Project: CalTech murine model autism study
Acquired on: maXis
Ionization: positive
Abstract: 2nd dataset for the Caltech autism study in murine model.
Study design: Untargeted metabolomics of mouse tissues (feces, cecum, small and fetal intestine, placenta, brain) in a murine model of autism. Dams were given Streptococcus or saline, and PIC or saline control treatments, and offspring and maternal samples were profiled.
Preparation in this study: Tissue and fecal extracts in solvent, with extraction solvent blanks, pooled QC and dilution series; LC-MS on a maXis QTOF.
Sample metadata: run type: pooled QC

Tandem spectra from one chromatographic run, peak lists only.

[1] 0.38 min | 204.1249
85.030:47 90.949:3 113.021:4 116.986:3 117.076:4 121.966:4 132.961:12 139.987:4 144.925:3 144.986:4 145.013:3 145.054:5 150.972:9 158.974:9 159.987:4 161.971:8 162.966:5 167.020:4 168.980:5 174.961:4 176.986:67 177.026:5 179.973:4 181.032:3 181.118:3 183.029:3 194.998:11 204.125:100

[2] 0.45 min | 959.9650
209.016:8 356.865:6 396.002:12 540.802:10 558.703:13 566.908:6 578.804:6 620.975:6 622.585:7 650.822:6 674.954:12 709.633:6 712.335:7 713.976:10 718.905:10 750.141:6 769.770:7 773.292:8 777.853:11 786.965:7 789.987:20 798.595:6 798.637:8 798.732:10 824.462:6 921.987:12 922.092:7 959.964:100

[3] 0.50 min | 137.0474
74.950:6 91.056:6 105.026:7 119.037:16 120.995:12 137.046:100

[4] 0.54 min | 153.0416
90.068:10 111.039:7 130.963:5 133.010:6 134.959:14 136.015:6 140.960:5 153.042:100

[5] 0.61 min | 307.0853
76.039:10 77.045:7 84.047:45 89.040:6 102.056:10 114.028:6 130.051:85 131.054:7 133.877:8 142.035:10 144.011:8 148.062:42 155.084:10 158.047:23 159.051:14 160.008:6 162.016:7 177.010:8 177.034:6 224.056:9 226.073:6 231.046:38 235.029:10 271.057:6 276.068:17 299.037:6 299.074:9 307.085:100

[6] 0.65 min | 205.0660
84.955:10 98.976:43 102.037:6 102.062:7 116.985:8 134.996:23 140.002:13 150.967:9 153.007:7 158.015:7 158.056:7 159.019:13 162.976:16 163.021:7 170.963:10 174.958:7 176.027:14 176.984:22 177.074:7 178.979:8 180.989:6 181.030:22 186.970:7 188.040:14 189.007:8 193.987:13 195.017:12 205.066:100

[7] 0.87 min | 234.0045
98.974:9 131.965:9 132.872:8 132.958:71 133.067:5 142.956:9 145.066:10 149.015:8 150.967:23 160.987:11 168.978:16 173.966:8 174.974:17 175.981:16 190.987:21 191.975:11 191.996:14 192.953:7 192.981:100 207.022:11 208.946:19 209.978:31 210.971:14 210.992:34 212.162:17 234.003:20

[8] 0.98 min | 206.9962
98.975:12 113.940:5 116.988:8 132.960:17 134.997:8 138.964:7 143.998:21 146.997:11 148.990:8 149.072:9 161.014:11 162.007:7 164.978:15 165.005:7 165.990:10 170.960:8 175.988:14 181.030:17 183.023:10 188.975:11 198.107:11 206.997:100

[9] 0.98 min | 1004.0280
425.484:11 453.081:9 471.983:14 512.044:4 560.996:7 576.138:8 620.744:5 681.484:6 767.411:11 778.590:6 786.295:9 790.973:6 811.784:8 823.609:5 832.617:5 838.738:7 851.326:10 854.309:7 856.467:6 864.730:6 883.658:6 911.537:4 922.026:9 923.056:4 943.995:100 944.927:7 944.991:31 945.997:6

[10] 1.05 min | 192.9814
116.992:9 128.960:7 131.962:5 132.958:24 133.089:6 135.044:5 146.977:12 148.973:7 150.971:47 151.973:5 153.012:7 164.984:19 167.029:5 168.932:7 173.987:9 174.957:10 176.975:6 181.977:5 192.981:100

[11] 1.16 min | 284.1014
76.049:7 116.985:9 129.069:3 134.933:9 135.034:8 149.942:8 152.059:100 167.143:8 190.998:7 191.023:10 193.245:6 193.930:9 198.977:7 265.246:8 275.155:9

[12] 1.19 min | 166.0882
84.961:15 102.972:7 118.937:6 120.084:100 121.084:10 123.075:8 124.062:6 128.938:6 130.966:6 138.109:8 143.995:5 147.985:8 149.045:6 154.969:4 162.006:22 166.088:57

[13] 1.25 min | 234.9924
98.976:9 101.001:8 132.957:19 133.951:8 134.996:5 142.957:8 150.972:20 153.001:9 156.962:6 164.984:12 174.970:28 176.973:9 177.008:21 191.970:8 192.984:100 193.989:12 195.015:5 195.177:5 207.018:16 207.104:5 209.026:7 209.983:8 210.936:6 210.963:15 211.991:5 216.963:6 221.926:7 227.944:5

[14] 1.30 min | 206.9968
98.976:8 118.944:6 132.962:6 134.110:12 135.120:8 141.954:6 143.997:4 144.958:12 148.061:11 149.073:9 162.979:10 164.986:8 165.938:10 166.988:6 175.976:6 176.984:38 177.009:10 178.960:12 179.040:8 183.028:13 188.943:9 189.006:5 193.983:7 196.089:10 207.000:100

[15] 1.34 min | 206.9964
74.955:8 98.975:5 128.991:15 130.090:12 132.961:6 141.967:7 142.957:4 143.006:10 143.975:10 144.961:10 146.962:10 146.993:11 150.970:17 158.974:14 164.988:24 165.010:10 166.952:8 177.964:8 177.985:21 178.969:21 180.980:12 181.030:9 183.028:9 184.970:9 201.008:9 205.039:9 206.996:100

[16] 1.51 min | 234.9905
98.975:13 115.964:4 132.946:5 132.960:5 150.970:13 164.983:16 171.984:7 173.988:7 174.936:6 175.029:9 186.933:6 187.936:8 191.972:6 192.981:100 195.009:9 207.000:11 207.047:3 207.206:3 209.983:6 211.940:6 224.994:6 225.032:12 230.001:4 232.959:9

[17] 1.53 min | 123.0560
88.027:13 121.032:13 123.057:100

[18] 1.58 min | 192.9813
100.968:15 117.088:13 130.965:20 131.001:13 132.960:13 135.045:62 142.953:11 146.016:12 148.997:21 150.924:11 168.996:16 171.989:15 173.994:14 174.968:66 192.983:100

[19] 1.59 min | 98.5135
87.006:79 87.515:21 87.689:25 96.012:42 98.514:100

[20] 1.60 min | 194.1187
89.061:4 94.858:3 98.987:4 109.996:5 112.982:3 129.999:4 130.963:9 131.978:3 132.961:14 135.044:18 148.971:4 150.973:7 153.980:12 154.987:6 163.044:5 164.985:7 165.978:4 167.033:3 167.091:4 171.992:12 174.907:4 177.004:4 185.048:3 189.994:4 194.120:100

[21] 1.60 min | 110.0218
78.000:20 82.997:17 87.005:99 88.024:23 88.953:15 90.947:6 96.013:100 97.003:20 98.014:13 99.013:6

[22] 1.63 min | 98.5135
77.002:29 86.008:25 87.006:100 96.012:75

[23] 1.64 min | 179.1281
86.086:9 91.055:21 98.965:13 116.982:6 119.051:100 120.042:6 120.058:13 121.065:13 139.967:14 147.081:8 147.989:9 154.967:8 156.976:7 157.973:11 170.985:10 174.998:6 176.024:7 179.127:86

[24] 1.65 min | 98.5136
77.998:22 87.006:100 96.009:24 97.012:17

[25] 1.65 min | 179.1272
91.054:6 92.059:8 98.975:12 119.020:6 119.052:100 120.051:6 121.060:10 135.045:10 139.984:6 142.020:11 157.872:5 157.974:17 161.060:6 162.033:7 175.979:6 179.131:78

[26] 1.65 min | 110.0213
87.006:100 96.011:97 99.014:53 99.951:21 105.016:20 108.020:47 110.021:19

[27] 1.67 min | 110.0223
87.004:100 94.033:11 96.010:63 97.009:15 98.104:6 98.981:8 98.998:9 99.015:11

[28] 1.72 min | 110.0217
86.007:9 87.005:100 96.011:61 96.119:4 98.017:39 98.978:6 99.015:59 99.949:11 105.016:7 107.020:9

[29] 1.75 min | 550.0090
113.963:13 115.963:22 127.087:16 129.106:23 131.002:13 249.010:13 250.915:14 266.927:13 268.133:17 285.159:15 313.177:18 359.206:13 382.710:24 395.861:13 413.959:16 447.798:15 448.037:14 482.468:17 491.355:17 526.491:30 526.992:100 527.499:34 530.009:19 531.483:14 532.292:13 537.020:15 538.503:30 538.687:16

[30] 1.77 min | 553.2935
127.088:19 133.972:20 155.084:19 183.083:20 203.110:17 244.136:23 247.935:40 267.148:18 288.213:21 314.159:18 341.110:18 363.958:19 382.709:38 392.147:22 405.152:19 462.266:18 488.263:22 497.293:25 499.234:22 524.469:18 526.992:43 527.495:35 528.497:25 532.184:20 543.999:19 544.761:18 550.592:29 553.298:100
